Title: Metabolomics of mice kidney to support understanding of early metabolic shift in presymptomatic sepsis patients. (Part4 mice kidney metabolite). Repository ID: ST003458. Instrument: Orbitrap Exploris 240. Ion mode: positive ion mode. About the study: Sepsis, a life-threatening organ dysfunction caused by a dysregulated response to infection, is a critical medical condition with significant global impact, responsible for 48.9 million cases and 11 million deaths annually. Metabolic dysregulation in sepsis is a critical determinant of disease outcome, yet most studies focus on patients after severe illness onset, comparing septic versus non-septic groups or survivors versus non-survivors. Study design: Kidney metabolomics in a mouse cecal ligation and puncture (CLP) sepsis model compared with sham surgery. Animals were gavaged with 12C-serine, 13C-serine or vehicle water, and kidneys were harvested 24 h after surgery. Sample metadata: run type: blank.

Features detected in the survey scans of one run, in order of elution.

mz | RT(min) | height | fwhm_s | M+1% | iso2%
97.101 | 12.62 | 6.6e4 | 19 | - | -
308.280 | 12.62 | 6.5e4 | 7 | - | -
225.185 | 12.62 | 5.8e4 | 9 | - | -
716.552 | 12.63 | 1.2e5 | 12 | - | -
521.773 | 12.63 | 7.5e4 | 5 | - | -
258.215 | 12.63 | 6.9e4 | 15 | - | -
291.195 | 12.63 | 6.7e4 | 13 | - | -
469.295 | 12.63 | 6.5e4 | 14 | - | -
679.341 | 12.63 | 5.2e4 | 6 | - | -
546.489 | 12.64 | 7.9e4 | 33 | - | -
495.224 | 12.64 | 7.8e4 | 6 | - | -
700.266 | 12.64 | 6.8e4 | 10 | - | -
143.107 | 12.64 | 6.8e4 | 17 | - | -
196.126 | 12.64 | 6.5e4 | 13 | - | -
319.284 | 12.64 | 6.3e4 | 9 | - | -
249.206 | 12.65 | 8.4e4 | 41 | - | -
172.170 | 12.65 | 6.0e4 | 6 | - | -
142.086 | 12.65 | 5.2e4 | 7 | - | -
672.526 | 12.66 | 2.2e5 | 8 | - | -
502.840 | 12.66 | 7.0e4 | 13 | - | -
422.348 | 12.66 | 6.4e4 | 7 | - | -
237.221 | 12.66 | 5.8e4 | 4 | - | -
207.174 | 12.66 | 5.3e4 | 5 | - | -
135.969 | 12.66 | 5.0e4 | 4 | - | -
267.158 | 12.66 | 4.8e4 | 5 | - | -
579.361 | 12.68 | 9.1e4 | 11 | - | -
564.359 | 12.68 | 7.4e4 | 13 | - | -
287.149 | 12.68 | 6.6e4 | 17 | - | -
477.301 | 12.69 | 8.1e4 | 10 | - | -
673.529 | 12.70 | 6.8e4 | 9 | - | -
315.253 | 12.70 | 6.4e4 | 5 | - | -
73.969 | 12.70 | 5.6e4 | 4 | - | -
591.497 | 12.70 | 5.3e4 | 5 | - | -
628.500 | 12.71 | 2.8e5 | 12 | 42 | -
631.393 | 12.71 | 7.5e4 | 15 | - | -
153.127 | 12.71 | 6.1e4 | 7 | - | -
359.243 | 12.72 | 7.5e4 | 12 | - | -
106.086 | 12.72 | 7.4e4 | 9 | - | -
245.051 | 12.72 | 6.0e4 | 6 | - | -
331.889 | 12.72 | 6.0e4 | 11 | - | -
133.959 | 12.72 | 5.3e4 | 5 | - | -
573.359 | 12.72 | 5.2e4 | 3 | - | -
73.067 | 12.72 | 5.2e4 | 5 | - | -
294.920 | 12.74 | 3.5e5 | 3 | - | -
471.796 | 12.74 | 1.5e5 | 3 | - | -
507.794 | 12.74 | 1.4e5 | 9 | - | -
470.812 | 12.74 | 1.3e5 | 5 | - | -
495.225 | 12.74 | 7.3e4 | 5 | - | -
139.075 | 12.74 | 7.2e4 | 58 | - | -
431.777 | 12.74 | 7.1e4 | 11 | - | -
343.296 | 12.74 | 6.5e4 | 5 | - | -
246.243 | 12.74 | 5.7e4 | 5 | - | -
584.473 | 12.75 | 3.5e5 | 12 | 33 | -
174.962 | 12.75 | 7.9e4 | 11 | - | -
97.101 | 12.75 | 6.3e4 | 25 | - | -
335.279 | 12.75 | 5.7e4 | 9 | - | -
587.868 | 12.75 | 5.7e4 | 6 | - | -
503.799 | 12.76 | 7.3e4 | 5 | - | -
540.535 | 12.76 | 6.9e4 | 15 | - | -
369.384 | 12.76 | 6.6e4 | 22 | - | -
394.352 | 12.76 | 6.5e4 | 15 | - | -
523.509 | 12.76 | 6.0e4 | 9 | - | -
144.102 | 12.76 | 6.0e4 | 9 | - | -
297.242 | 12.76 | 6.0e4 | 7 | - | -
760.464 | 12.76 | 5.8e4 | 4 | - | -
518.813 | 12.77 | 7.6e4 | 24 | - | -
502.840 | 12.77 | 6.9e4 | 42 | - | -
230.890 | 12.77 | 6.4e4 | 23 | - | -
237.221 | 12.77 | 6.2e4 | 5 | - | -
119.085 | 12.78 | 6.5e4 | 9 | - | -
213.160 | 12.78 | 5.9e4 | 8 | - | -
285.221 | 12.79 | 1.1e5 | 7 | - | -
804.490 | 12.79 | 8.1e4 | 15 | - | -
327.078 | 12.79 | 7.8e4 | 82 | - | -
491.309 | 12.79 | 7.8e4 | 15 | - | -
143.070 | 12.79 | 7.4e4 | 41 | - | -
357.311 | 12.80 | 1.0e5 | 5 | - | -
135.102 | 12.80 | 7.7e4 | 39 | - | -
470.812 | 12.80 | 7.3e4 | 4 | - | -
103.050 | 12.80 | 6.4e4 | 11 | - | -
540.447 | 12.81 | 4.1e5 | 12 | 36 | -
187.133 | 12.81 | 7.6e4 | 4 | - | -
184.145 | 12.81 | 7.3e4 | 6 | - | -
142.086 | 12.81 | 6.9e4 | 6 | - | -
288.290 | 12.81 | 5.9e4 | 7 | - | -
133.960 | 12.81 | 5.8e4 | 11 | - | -
467.301 | 12.81 | 5.6e4 | 5 | - | -
185.154 | 12.82 | 6.3e4 | 15 | - | -
380.337 | 12.82 | 6.0e4 | 8 | - | -
328.012 | 12.82 | 5.7e4 | 7 | - | -
150.112 | 12.82 | 5.3e4 | 13 | - | -
89.085 | 12.84 | 8.4e4 | 31 | - | -
199.133 | 12.84 | 7.5e4 | 19 | - | -
446.802 | 12.84 | 6.9e4 | 34 | - | -
469.296 | 12.84 | 6.4e4 | 7 | - | -
215.070 | 12.84 | 6.2e4 | 8 | - | -
565.855 | 12.85 | 7.8e4 | 11 | - | -
477.301 | 12.85 | 7.1e4 | 9 | - | -
625.588 | 12.85 | 6.0e4 | 10 | - | -
496.421 | 12.86 | 4.3e5 | 12 | 29 | -
445.120 | 12.86 | 8.4e4 | 5 | - | -
495.224 | 12.86 | 7.7e4 | 27 | - | -
272.258 | 12.86 | 7.5e4 | 31 | - | -
632.277 | 12.86 | 6.7e4 | 17 | - | -
207.174 | 12.86 | 5.6e4 | 11 | - | -
270.279 | 12.86 | 5.2e4 | 4 | - | -
716.552 | 12.87 | 5.8e4 | 3 | - | -
573.358 | 12.87 | 5.8e4 | 5 | - | -
187.096 | 12.87 | 5.8e4 | 5 | - | -
190.988 | 12.87 | 5.7e4 | 12 | - | -
153.127 | 12.87 | 5.1e4 | 7 | - | -
538.539 | 12.88 | 7.6e4 | 14 | - | -
89.964 | 12.88 | 7.5e4 | 15 | - | -
113.096 | 12.88 | 7.4e4 | 11 | - | -
361.222 | 12.88 | 6.6e4 | 5 | - | -
299.162 | 12.88 | 5.2e4 | 8 | - | -
517.779 | 12.89 | 7.0e4 | 18 | - | -
326.147 | 12.89 | 6.2e4 | 30 | - | -
177.956 | 12.89 | 6.2e4 | 11 | - | -
88.087 | 12.89 | 6.1e4 | 5 | - | -
230.183 | 12.89 | 5.5e4 | 3 | - | -
448.350 | 12.89 | 5.2e4 | 7 | - | -
579.362 | 12.90 | 8.1e4 | 9 | - | -
521.829 | 12.90 | 7.0e4 | 20 | - | -
88.039 | 12.90 | 6.3e4 | 6 | - | -
304.261 | 12.91 | 3.1e5 | 7 | - | -
347.125 | 12.91 | 8.0e4 | 93 | - | -
528.768 | 12.91 | 8.0e4 | 40 | - | -
469.330 | 12.91 | 7.0e4 | 9 | - | -
237.185 | 12.91 | 5.9e4 | 10 | - | -
206.988 | 12.91 | 5.8e4 | 5 | - | -
402.358 | 12.91 | 5.7e4 | 9 | - | -
359.243 | 12.92 | 6.7e4 | 9 | - | -
288.290 | 12.92 | 6.3e4 | 5 | - | -
265.253 | 12.93 | 6.1e4 | 3 | - | -
127.075 | 12.93 | 5.8e4 | 17 | - | -
452.395 | 12.95 | 3.6e5 | 13 | 25 | -
521.773 | 12.95 | 9.5e4 | 43 | - | -
481.818 | 12.95 | 7.2e4 | 6 | - | -
193.122 | 12.95 | 6.6e4 | 7 | - | -
422.311 | 12.95 | 5.8e4 | 7 | - | -
408.369 | 12.96 | 1.5e5 | 15 | - | -
672.526 | 12.96 | 1.0e5 | 7 | - | -
285.298 | 12.96 | 7.7e4 | 33 | - | -
391.342 | 12.96 | 7.6e4 | 9 | - | -
511.327 | 12.96 | 7.0e4 | 7 | - | -
85.101 | 12.96 | 6.5e4 | 14 | - | -
193.159 | 12.96 | 5.4e4 | 5 | - | -
300.290 | 12.97 | 7.5e4 | 32 | - | -
98.079 | 12.97 | 7.0e4 | 25 | - | -
135.117 | 12.97 | 6.8e4 | 21 | - | -
716.436 | 12.97 | 6.2e4 | 7 | - | -
595.372 | 12.98 | 7.3e4 | 6 | - | -
154.123 | 12.98 | 5.6e4 | 3 | - | -
670.233 | 12.98 | 4.9e4 | 3 | - | -
294.920 | 12.99 | 3.1e5 | 3 | - | -
181.987 | 12.99 | 1.0e5 | 6 | - | -
471.796 | 12.99 | 8.8e4 | 23 | - | -
551.346 | 12.99 | 6.8e4 | 16 | - | -
320.921 | 12.99 | 6.2e4 | 10 | - | -
628.500 | 13.00 | 1.6e5 | 7 | - | -
523.509 | 13.00 | 6.7e4 | 40 | - | -
608.386 | 13.00 | 6.5e4 | 6 | - | -
233.175 | 13.00 | 6.0e4 | 7 | - | -
700.265 | 13.00 | 5.0e4 | 11 | - | -
362.327 | 13.01 | 1.5e5 | 8 | - | -
683.544 | 13.01 | 1.2e5 | 3 | - | -
557.349 | 13.01 | 8.8e4 | 36 | - | -
174.962 | 13.01 | 7.4e4 | 7 | - | -
532.710 | 13.01 | 6.8e4 | 21 | - | -
587.869 | 13.01 | 6.8e4 | 5 | - | -
379.263 | 13.01 | 6.7e4 | 3 | - | -
287.269 | 13.01 | 6.4e4 | 11 | - | -
573.359 | 13.01 | 5.8e4 | 7 | - | -
267.231 | 13.01 | 5.6e4 | 9 | - | -
269.137 | 13.01 | 5.5e4 | 9 | - | -
239.237 | 13.02 | 1.3e5 | 8 | - | -
374.307 | 13.02 | 1.1e5 | 5 | - | -
503.799 | 13.02 | 7.2e4 | 13 | - | -
285.206 | 13.02 | 6.9e4 | 5 | - | -
257.248 | 13.02 | 6.8e4 | 15 | - | -
215.126 | 13.02 | 6.5e4 | 24 | - | -
237.148 | 13.02 | 5.3e4 | 7 | - | -
230.183 | 13.03 | 7.4e4 | 3 | - | -
197.154 | 13.03 | 7.4e4 | 30 | - | -
158.118 | 13.03 | 6.3e4 | 8 | - | -
230.890 | 13.03 | 6.3e4 | 6 | - | -
760.464 | 13.03 | 5.9e4 | 14 | - | -
67.054 | 13.03 | 5.8e4 | 8 | - | -
609.881 | 13.04 | 7.2e4 | 3 | - | -
279.232 | 13.04 | 6.9e4 | 26 | - | -
331.889 | 13.04 | 6.9e4 | 30 | - | -
143.107 | 13.04 | 6.5e4 | 6 | - | -
543.842 | 13.05 | 9.3e4 | 28 | - | -
144.102 | 13.05 | 6.9e4 | 8 | - | -
154.123 | 13.05 | 5.1e4 | 6 | - | -
584.473 | 13.07 | 1.9e5 | 7 | 37 | -
209.190 | 13.07 | 7.4e4 | 36 | - | -
287.149 | 13.07 | 7.0e4 | 50 | - | -
153.127 | 13.07 | 6.9e4 | 10 | - | -
